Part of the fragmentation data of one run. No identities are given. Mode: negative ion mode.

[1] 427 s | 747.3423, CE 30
peaks <- data.frame(m_z = c(141.0146, 659.3013, 687.2551, 747.3404),
  rel = c(1, 13, 3, 100))

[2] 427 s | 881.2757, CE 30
peaks <- data.frame(m_z = c(881.2745, 881.3223, 881.3897, 881.4543),
  rel = c(100, 8, 7, 5))

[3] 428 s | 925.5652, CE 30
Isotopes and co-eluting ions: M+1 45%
peaks <- data.frame(m_z = c(141.0213, 145.0584, 925.5660),
  rel = c(8, 3, 100))

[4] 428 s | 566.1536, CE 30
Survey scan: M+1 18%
peaks <- data.frame(m_z = c(61.8012, 61.9890, 566.1605),
  rel = c(2, 100, 11))

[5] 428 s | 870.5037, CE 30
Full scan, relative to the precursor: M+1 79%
peaks <- data.frame(m_z = c(826.4589, 826.4813, 870.5107),
  rel = c(3, 1, 100))

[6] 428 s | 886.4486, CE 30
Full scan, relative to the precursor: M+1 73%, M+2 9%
peaks <- data.frame(m_z = c(868.4001, 868.4393, 886.4600),
  rel = c(12, 19, 100))

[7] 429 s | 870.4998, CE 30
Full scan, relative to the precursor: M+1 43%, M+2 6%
peaks <- data.frame(m_z = c(777.4888, 826.4863, 870.5005),
  rel = c(1, 1, 100))

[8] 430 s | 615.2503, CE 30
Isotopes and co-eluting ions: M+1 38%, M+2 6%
peaks <- data.frame(m_z = c(116.9707, 244.1011, 258.1129, 265.1367, 339.1021, 356.1335, 411.1382, 466.1646, 483.2030, 500.2202, 555.1083, 597.2202, 597.2338, 598.2197, 615.2531),
  rel = c(1, 1, 1, 1, 1, 1, 1, 1, 1, 4, 1, 2, 2, 3, 100))

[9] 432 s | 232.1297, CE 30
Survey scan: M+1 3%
peaks <- data.frame(m_z = c(145.0975),
  rel = c(100))

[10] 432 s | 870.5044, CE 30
peaks <- data.frame(m_z = c(777.6567, 826.4825, 870.5080),
  rel = c(5, 1, 100))

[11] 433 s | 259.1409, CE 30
peaks <- data.frame(m_z = c(41.9979, 58.0323, 78.9571, 101.0577, 109.0174, 131.0823, 144.1142, 145.0965, 174.9431, 180.9471, 198.9539, 199.1677, 214.9145, 240.8988, 240.9152),
  rel = c(12, 10, 17, 26, 7, 95, 92, 100, 46, 17, 45, 54, 28, 10, 20))

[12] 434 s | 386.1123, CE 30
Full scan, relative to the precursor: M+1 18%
peaks <- data.frame(m_z = c(59.0153, 61.9901, 128.0338, 239.0652, 323.1130),
  rel = c(7, 7, 100, 40, 5))

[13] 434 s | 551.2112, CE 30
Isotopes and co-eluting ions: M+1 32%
peaks <- data.frame(m_z = c(59.0140, 61.9898, 83.0134, 142.0504, 145.0524),
  rel = c(1, 2, 4, 100, 5))

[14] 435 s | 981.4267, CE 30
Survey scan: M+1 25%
peaks <- data.frame(m_z = c(265.1488, 801.8971, 839.4766, 843.3680, 869.8293, 888.2584, 921.2589, 981.4226),
  rel = c(16, 4, 5, 1, 3, 4, 1, 100))

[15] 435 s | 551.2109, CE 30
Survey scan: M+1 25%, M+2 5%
peaks <- data.frame(m_z = c(83.0152, 142.0505),
  rel = c(15, 100))

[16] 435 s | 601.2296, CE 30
peaks <- data.frame(m_z = c(61.9926, 96.0100, 114.0231, 227.0692, 241.0924, 338.1078, 452.1398, 469.1776, 469.1970, 470.1595, 486.2188, 513.2106, 523.2004, 557.3057, 583.2100, 601.2321),
  rel = c(1, 2, 2, 3, 4, 1, 2, 3, 3, 2, 1, 4, 2, 1, 18, 100))

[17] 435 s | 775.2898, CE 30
peaks <- data.frame(m_z = c(142.0505, 202.0729, 366.1411),
  rel = c(80, 100, 54))

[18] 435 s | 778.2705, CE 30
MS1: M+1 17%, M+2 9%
peaks <- data.frame(m_z = c(61.9892, 202.0717, 707.2493, 778.2762),
  rel = c(5, 1, 2, 100))

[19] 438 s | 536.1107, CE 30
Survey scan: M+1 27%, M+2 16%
peaks <- data.frame(m_z = c(61.9910, 141.0171, 435.0967, 470.1503, 484.1091),
  rel = c(30, 46, 100, 42, 84))

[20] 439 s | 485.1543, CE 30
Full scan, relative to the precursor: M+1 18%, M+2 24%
peaks <- data.frame(m_z = c(128.0288, 128.0378, 145.0599, 176.0453, 256.0840, 256.1006, 274.0887, 364.8959),
  rel = c(61, 71, 38, 21, 100, 73, 78, 30))

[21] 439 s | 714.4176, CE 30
peaks <- data.frame(m_z = c(141.0161, 360.1964, 630.8196, 714.4194),
  rel = c(4, 3, 3, 100))

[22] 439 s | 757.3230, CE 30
peaks <- data.frame(m_z = c(740.3024, 757.3243),
  rel = c(1, 100))

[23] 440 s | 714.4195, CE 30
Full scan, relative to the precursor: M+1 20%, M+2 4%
peaks <- data.frame(m_z = c(59.0124, 141.0224, 714.4206),
  rel = c(3, 3, 100))

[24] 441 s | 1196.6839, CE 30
peaks <- data.frame(m_z = c(1086.0486, 1196.6924),
  rel = c(3, 100))

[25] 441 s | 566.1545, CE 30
peaks <- data.frame(m_z = c(59.0143, 61.9894, 141.0141, 566.1536),
  rel = c(2, 100, 1, 19))

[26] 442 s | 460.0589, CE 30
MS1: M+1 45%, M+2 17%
peaks <- data.frame(m_z = c(59.0086, 78.9599, 96.9651, 96.9810, 141.0207, 146.0477, 158.9304, 176.9383, 201.9654, 219.9791, 360.9567, 397.8806, 415.8428, 416.1834, 423.8780, 442.0507, 442.0684, 442.2115),
  rel = c(8, 23, 18, 6, 21, 12, 17, 8, 12, 100, 16, 16, 13, 4, 32, 9, 9, 13))

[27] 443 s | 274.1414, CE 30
peaks <- data.frame(m_z = c(57.9761, 61.9880, 82.0317, 100.9270, 116.9298, 117.9320, 127.0526, 145.0572, 145.1025, 177.9007),
  rel = c(11, 4, 4, 24, 38, 49, 32, 100, 60, 19))

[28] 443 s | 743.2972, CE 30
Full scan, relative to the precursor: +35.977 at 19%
peaks <- data.frame(m_z = c(484.1635, 726.2778),
  rel = c(41, 100))

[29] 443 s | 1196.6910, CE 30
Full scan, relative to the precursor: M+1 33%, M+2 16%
peaks <- data.frame(m_z = c(1196.6210, 1196.6597, 1196.6997),
  rel = c(9, 52, 100))

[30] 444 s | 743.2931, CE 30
peaks <- data.frame(m_z = c(628.7766, 743.2820),
  rel = c(22, 100))

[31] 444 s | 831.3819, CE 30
peaks <- data.frame(m_z = c(141.0177, 813.3591, 813.3825, 831.3845),
  rel = c(2, 19, 7, 100))

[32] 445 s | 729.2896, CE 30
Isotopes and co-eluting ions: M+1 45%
peaks <- data.frame(m_z = c(59.0145, 145.0565, 370.1270, 583.2137, 651.8574, 667.3510, 711.2134, 712.2534, 720.3911, 729.2930),
  rel = c(1, 1, 1, 1, 1, 2, 2, 1, 1, 100))

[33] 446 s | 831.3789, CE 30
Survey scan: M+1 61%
peaks <- data.frame(m_z = c(141.0169, 542.2604, 640.2596, 813.3541, 813.3860, 828.7739, 831.3869),
  rel = c(1, 1, 1, 4, 8, 1, 100))

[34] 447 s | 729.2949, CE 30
peaks <- data.frame(m_z = c(141.0203, 729.2968),
  rel = c(2, 100))

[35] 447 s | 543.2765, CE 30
peaks <- data.frame(m_z = c(59.0147, 141.0174, 202.0853, 258.1541, 397.2166, 397.2418, 424.9635, 429.2557, 524.8105),
  rel = c(15, 29, 20, 100, 14, 28, 36, 7, 24))

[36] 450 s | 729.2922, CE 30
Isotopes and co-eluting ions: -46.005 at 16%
peaks <- data.frame(m_z = c(614.2582, 711.2557, 711.2917, 711.4223, 712.2516, 729.2901),
  rel = c(1, 2, 1, 1, 3, 100))

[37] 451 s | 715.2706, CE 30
peaks <- data.frame(m_z = c(59.0139, 61.9886, 470.1523, 569.1852, 569.2120, 679.2863, 697.2498, 698.2432, 712.9988, 715.2728),
  rel = c(2, 1, 1, 1, 1, 2, 2, 2, 2, 100))

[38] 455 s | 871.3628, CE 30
peaks <- data.frame(m_z = c(141.0087, 747.2491, 871.3721),
  rel = c(1, 1, 100))

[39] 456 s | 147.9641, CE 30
peaks <- data.frame(m_z = c(46.9974, 62.9904, 103.9598),
  rel = c(37, 28, 100))

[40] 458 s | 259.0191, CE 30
peaks <- data.frame(m_z = c(43.0009, 59.0150, 78.9604, 114.9742, 130.9458, 132.9486, 158.9862, 159.0004, 176.9382, 196.9073, 199.0034, 199.1615, 214.9022, 240.9139),
  rel = c(20, 22, 45, 17, 19, 7, 8, 8, 13, 14, 41, 18, 100, 58))

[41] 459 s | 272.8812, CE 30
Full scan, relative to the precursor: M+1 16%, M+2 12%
peaks <- data.frame(m_z = c(99.9250, 116.9290, 125.0066, 169.0000, 188.9407, 236.8569, 236.8627, 254.8772),
  rel = c(4, 100, 2, 5, 2, 2, 3, 4))

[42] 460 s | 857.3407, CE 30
peaks <- data.frame(m_z = c(59.0158, 141.0180, 154.0601, 729.3641, 737.1807, 742.4269, 748.4114, 854.6335, 857.3462),
  rel = c(1, 3, 1, 4, 2, 1, 5, 4, 100))

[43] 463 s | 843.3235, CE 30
peaks <- data.frame(m_z = c(59.0175, 141.0167, 718.2592, 769.6575, 825.3456),
  rel = c(48, 100, 42, 87, 45))

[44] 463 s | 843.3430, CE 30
peaks <- data.frame(m_z = c(59.0124, 141.0135, 735.3360, 843.3368),
  rel = c(1, 6, 1, 100))

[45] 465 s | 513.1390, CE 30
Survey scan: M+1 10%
peaks <- data.frame(m_z = c(59.0137, 128.0361, 211.0741, 239.0720, 256.0983, 265.1410, 266.9515, 322.1048, 348.8850, 366.0856, 366.1055, 407.1483, 430.9165, 451.1464, 451.3223, 469.1371, 469.1562, 495.1424),
  rel = c(6, 100, 20, 26, 5, 5, 11, 7, 9, 8, 16, 6, 8, 11, 7, 6, 28, 14))

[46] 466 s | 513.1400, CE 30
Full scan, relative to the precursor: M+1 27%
peaks <- data.frame(m_z = c(59.0133, 128.0343, 141.0179, 211.0748, 239.0724, 256.0886, 322.1047, 366.0941, 367.1259, 406.8326, 407.1499, 450.8261, 451.1397, 451.1599, 467.1442, 469.1561, 495.1260, 513.1410),
  rel = c(12, 100, 8, 20, 35, 8, 12, 11, 9, 12, 14, 8, 18, 8, 13, 46, 14, 41))

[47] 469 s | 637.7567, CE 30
peaks <- data.frame(m_z = c(59.0183, 61.9879, 141.0177, 189.0672, 435.1926, 515.6985, 518.7054, 519.1965, 524.7120, 533.7079, 637.7549),
  rel = c(4, 6, 2, 16, 20, 7, 77, 4, 35, 51, 100))

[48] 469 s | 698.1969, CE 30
peaks <- data.frame(m_z = c(59.0164, 61.9883, 89.0231, 143.0345, 179.0562, 323.0941, 323.1048, 329.1118, 473.1544, 515.1531, 557.1738, 698.1865, 698.2051),
  rel = c(5, 33, 6, 3, 100, 15, 8, 31, 9, 14, 10, 65, 11))

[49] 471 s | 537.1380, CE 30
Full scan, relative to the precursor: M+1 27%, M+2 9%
peaks <- data.frame(m_z = c(128.0345, 235.0752, 239.0670, 279.0584, 302.1065, 362.0864, 374.0720, 390.0826, 390.0972, 408.0887, 475.1346, 491.1128, 493.1451, 493.1637, 515.1466, 519.1327, 519.2107, 537.1371),
  rel = c(2, 2, 1, 28, 1, 1, 1, 3, 1, 10, 3, 1, 1, 1, 1, 14, 1, 100))

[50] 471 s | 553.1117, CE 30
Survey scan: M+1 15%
peaks <- data.frame(m_z = c(128.0323, 295.0281, 380.0751, 396.0747, 424.0697, 424.0858, 447.1278, 509.1197, 516.8089, 517.0881, 535.0678, 535.0987, 551.3574, 553.1190),
  rel = c(6, 18, 1, 4, 9, 6, 5, 8, 3, 1, 3, 30, 1, 100))

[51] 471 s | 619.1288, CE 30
peaks <- data.frame(m_z = c(559.0936, 559.1147, 581.0937, 583.0912, 601.1125, 619.1317),
  rel = c(24, 100, 20, 20, 17, 67))

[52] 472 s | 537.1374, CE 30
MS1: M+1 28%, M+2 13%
peaks <- data.frame(m_z = c(128.0365, 279.0587, 364.1019, 390.0707, 390.0895, 408.0937, 408.1362, 457.1248, 475.1479, 493.1452, 517.5044, 519.0991, 519.1241, 537.1378),
  rel = c(5, 25, 5, 3, 3, 9, 2, 5, 4, 2, 2, 2, 18, 100))

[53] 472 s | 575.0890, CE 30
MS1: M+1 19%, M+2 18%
peaks <- data.frame(m_z = c(128.0378, 446.0541, 531.0894, 557.0839),
  rel = c(27, 40, 22, 100))

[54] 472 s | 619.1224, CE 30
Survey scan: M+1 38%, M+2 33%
peaks <- data.frame(m_z = c(559.1043, 559.1407, 619.1176),
  rel = c(100, 48, 50))

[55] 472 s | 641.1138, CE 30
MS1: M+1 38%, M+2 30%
peaks <- data.frame(m_z = c(559.0812, 559.1125, 581.0656, 581.0963, 641.1071),
  rel = c(24, 100, 33, 53, 34))

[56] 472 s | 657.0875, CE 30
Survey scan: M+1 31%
peaks <- data.frame(m_z = c(537.1443, 559.1144, 597.0674, 621.0623),
  rel = c(24, 60, 100, 64))

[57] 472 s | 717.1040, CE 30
peaks <- data.frame(m_z = c(635.1102, 657.0755, 677.4550),
  rel = c(33, 100, 17))

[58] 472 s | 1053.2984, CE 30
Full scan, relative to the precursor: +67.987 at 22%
peaks <- data.frame(m_z = c(515.1495, 537.1628, 937.1132, 937.6675, 938.3723, 938.9226, 939.4817, 940.0130, 940.5681, 941.1178, 941.6680, 942.2408, 942.7779, 943.3589, 943.8913, 944.2944, 944.8228, 945.3879),
  rel = c(59, 34, 80, 30, 30, 30, 50, 50, 50, 40, 55, 30, 35, 100, 30, 40, 30, 10))

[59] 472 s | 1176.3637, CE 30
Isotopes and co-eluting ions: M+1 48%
peaks <- data.frame(m_z = c(265.1461, 265.8012, 267.0484, 267.7122, 268.0078, 268.2980, 268.8902, 269.1750, 269.7721, 270.0676, 270.8692, 1093.7195, 1176.3485),
  rel = c(6, 2, 4, 4, 8, 9, 11, 5, 4, 7, 7, 12, 100))

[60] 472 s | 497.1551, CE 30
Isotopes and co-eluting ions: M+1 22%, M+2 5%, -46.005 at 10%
peaks <- data.frame(m_z = c(128.0338, 239.0679),
  rel = c(59, 100))

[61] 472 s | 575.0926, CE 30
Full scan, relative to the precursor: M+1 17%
peaks <- data.frame(m_z = c(128.0338, 531.1008, 557.0822, 575.0952),
  rel = c(4, 22, 46, 100))

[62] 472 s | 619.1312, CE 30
peaks <- data.frame(m_z = c(559.1188, 601.0958),
  rel = c(100, 3))

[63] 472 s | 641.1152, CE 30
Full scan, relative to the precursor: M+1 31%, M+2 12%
peaks <- data.frame(m_z = c(559.1051, 559.1526, 581.0800, 581.0981, 641.1059),
  rel = c(14, 37, 29, 100, 60))

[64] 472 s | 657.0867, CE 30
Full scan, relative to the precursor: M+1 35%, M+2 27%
peaks <- data.frame(m_z = c(559.1227, 559.1592, 575.0961, 597.0773, 657.0900),
  rel = c(13, 26, 26, 100, 28))

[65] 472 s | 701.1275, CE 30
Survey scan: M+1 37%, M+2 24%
peaks <- data.frame(m_z = c(141.0160, 581.1036, 619.1107, 641.0775, 641.1070),
  rel = c(33, 10, 20, 20, 100))

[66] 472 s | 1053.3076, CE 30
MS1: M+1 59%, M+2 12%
peaks <- data.frame(m_z = c(515.1495, 515.1750, 537.1248, 1053.3073),
  rel = c(2, 2, 4, 100))

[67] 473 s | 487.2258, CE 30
peaks <- data.frame(m_z = c(59.0168, 109.0407, 126.0216, 128.0331, 141.0177, 224.0648, 239.0854, 242.1208, 258.1209, 259.1368, 339.1268, 355.1445, 356.1285, 356.1505, 356.1709, 470.1997, 487.2256),
  rel = c(11, 2, 8, 2, 6, 4, 13, 21, 27, 24, 28, 28, 9, 30, 6, 7, 100))

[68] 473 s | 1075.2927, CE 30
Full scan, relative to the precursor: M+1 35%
peaks <- data.frame(m_z = c(204.2144, 206.9174, 993.1675, 996.5801, 1075.2979),
  rel = c(4, 5, 13, 3, 100))

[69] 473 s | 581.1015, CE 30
peaks <- data.frame(m_z = c(59.0142, 301.0112, 494.0982, 526.8585, 537.0992, 540.9501, 544.8902, 562.7940, 563.0986),
  rel = c(19, 11, 28, 100, 29, 58, 58, 15, 59))

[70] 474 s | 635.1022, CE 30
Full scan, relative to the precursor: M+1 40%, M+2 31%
peaks <- data.frame(m_z = c(59.0150, 128.0323, 141.0135, 179.0538, 265.1531, 515.1594, 515.1788, 537.1409, 557.0693, 572.9498, 575.0876, 617.0778, 635.1017),
  rel = c(2, 2, 3, 5, 3, 2, 6, 29, 8, 8, 100, 7, 47))

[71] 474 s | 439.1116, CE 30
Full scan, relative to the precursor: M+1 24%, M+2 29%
peaks <- data.frame(m_z = c(264.3157, 265.1479),
  rel = c(1, 100))

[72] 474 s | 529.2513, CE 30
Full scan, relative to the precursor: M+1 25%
peaks <- data.frame(m_z = c(126.0157, 127.0512, 128.0338, 144.0743, 239.0639, 239.0746, 242.0769, 265.1517, 268.1478, 269.1357, 286.1601, 414.2198, 494.2053, 495.1908, 511.2364, 512.2042, 512.2221, 529.2477),
  rel = c(3, 3, 5, 3, 5, 7, 8, 11, 4, 5, 18, 9, 5, 10, 10, 5, 10, 100))

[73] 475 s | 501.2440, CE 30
peaks <- data.frame(m_z = c(59.0158, 96.0074, 127.0496, 265.1472, 327.1633, 355.1437, 370.1723, 376.8874),
  rel = c(43, 18, 29, 42, 23, 49, 99, 100))

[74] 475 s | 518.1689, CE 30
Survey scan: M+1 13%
peaks <- data.frame(m_z = c(128.0367, 129.0391, 130.0385, 131.0396, 239.0624, 240.0650, 241.0729, 242.0769, 265.1498, 266.1553, 371.1178, 389.1329, 481.8426, 497.1483, 500.1400, 500.1626, 515.1583, 518.1652),
  rel = c(45, 24, 6, 8, 17, 8, 14, 19, 31, 15, 10, 11, 3, 3, 9, 16, 4, 100))

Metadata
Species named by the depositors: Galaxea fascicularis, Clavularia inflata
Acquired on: ABI Sciex 6600 TripleTOF
Sample: method: HILIC, negative mode; time: 72 h; material: whole coral holobiont; treatment: control (27 °C)
Study: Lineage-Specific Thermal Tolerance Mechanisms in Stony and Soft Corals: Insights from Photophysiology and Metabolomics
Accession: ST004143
